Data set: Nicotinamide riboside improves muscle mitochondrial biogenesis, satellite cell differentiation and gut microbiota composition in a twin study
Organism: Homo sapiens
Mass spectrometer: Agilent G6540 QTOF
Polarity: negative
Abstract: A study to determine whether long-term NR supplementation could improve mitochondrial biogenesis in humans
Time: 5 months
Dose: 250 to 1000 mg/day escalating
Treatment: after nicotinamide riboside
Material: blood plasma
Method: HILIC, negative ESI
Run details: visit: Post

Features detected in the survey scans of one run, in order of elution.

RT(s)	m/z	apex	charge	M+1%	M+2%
265	358.997	1.3e3	-	-	-
265	542.996	1.2e3	-	-	-
265	334.996	1.1e3	-	-	-
265	338.996	9.9e2	-	-	-
265	536.996	9.7e2	-	-	-
265	373.001	9.3e2	-	-	-
265	640.993	9.3e2	-	-	-
265	865.007	9.0e2	-	-	-
265	713.004	8.9e2	-	-	-
265	685.001	8.4e2	-	-	-
266	336.992	1.1e3	-	-	-
266	322.993	1.1e3	-	-	-
266	498.994	1.1e3	-	-	-
266	674.998	1.1e3	-	-	-
266	789.002	1.0e3	-	-	-
266	481.003	9.5e2	-	-	-
266	420.998	9.5e2	-	-	-
266	692.999	9.3e2	-	-	-
266	370.995	9.2e2	-	-	-
266	561.000	9.2e2	-	-	-
266	514.997	9.1e2	-	-	-
266	747.005	8.7e2	-	-	-
266	851.005	8.6e2	-	-	-
266	567.000	8.6e2	-	-	-
266	709.010	8.3e2	-	-	-
266	773.012	8.2e2	-	-	-
266	793.003	8.1e2	-	-	-
266	341.000	1.1e3	-	-	-
266	619.002	1.0e3	-	-	-
266	320.996	9.1e2	-	-	-
266	392.996	9.0e2	-	-	-
266	537.004	8.5e2	-	-	-
266	827.012	8.2e2	-	-	-
266	228.994	8.1e2	-	-	-
267	440.998	1.2e3	-	-	-
267	292.988	8.8e2	-	-	-
267	735.004	8.5e2	-	-	-
267	647.000	8.2e2	-	-	-
268	368.990	1.2e3	-	-	-
268	402.999	1.0e3	-	-	-
268	624.998	9.9e2	-	-	-
268	314.990	9.8e2	-	-	-
268	346.994	9.5e2	-	-	-
268	711.009	8.6e2	-	-	-
268	765.004	8.3e2	-	-	-
268	396.995	1.3e3	-	-	-
268	476.996	1.1e3	-	-	-
268	226.995	1.1e3	-	-	-
268	797.007	9.4e2	-	-	-
268	414.994	9.3e2	-	-	-
268	807.012	8.9e2	-	-	-
269	563.002	1.1e3	-	-	-
269	259.000	1.1e3	-	-	-
269	434.992	1.0e3	-	-	-
269	504.998	9.9e2	-	-	-
269	384.993	9.8e2	-	-	-
269	502.999	1.2e3	-	-	-
269	412.992	1.1e3	-	-	-
269	645.002	1.0e3	-	-	-
269	540.994	1.0e3	-	-	-
269	636.998	9.8e2	-	-	-
269	254.991	9.5e2	-	-	-
269	454.997	9.4e2	-	-	-
269	464.997	9.2e2	-	-	-
269	430.995	9.2e2	-	-	-
269	677.003	8.8e2	-	-	-
269	474.997	8.5e2	-	-	-
270	633.000	1.1e3	-	-	-
270	528.999	1.1e3	-	-	-
270	262.995	9.5e2	-	-	-
270	635.007	9.1e2	-	-	-
270	342.991	8.9e2	-	-	-
270	577.003	8.3e2	-	-	-
270	330.990	8.2e2	-	-	-
271	436.996	1.2e3	-	-	-
271	392.988	1.1e3	-	-	-
271	771.005	8.6e2	-	-	-
271	438.994	8.4e2	-	-	-
271	859.007	8.3e2	-	-	-
271	552.997	1.1e3	-	-	-
271	374.994	1.0e3	-	-	-
271	473.000	1.0e3	-	-	-
271	507.001	9.1e2	-	-	-
271	544.995	9.0e2	-	-	-
271	640.999	8.7e2	-	-	-
271	378.999	8.4e2	-	-	-
271	558.989	8.2e2	-	-	-
272	418.997	1.2e3	-	-	-
272	466.994	1.1e3	-	-	-
272	580.995	1.0e3	-	-	-
272	921.011	9.5e2	-	-	-
272	609.000	8.9e2	-	-	-
272	861.008	8.7e2	-	-	-
272	400.995	8.3e2	-	-	-
273	532.997	1.1e3	-	-	-
273	480.997	8.4e2	-	-	-
273	250.994	9.2e2	-	-	-
277	1540.721	9.9e2	1	34	-
279	1268.769	1.2e3	-	-	-
280	826.853	1.2e3	-	-	-
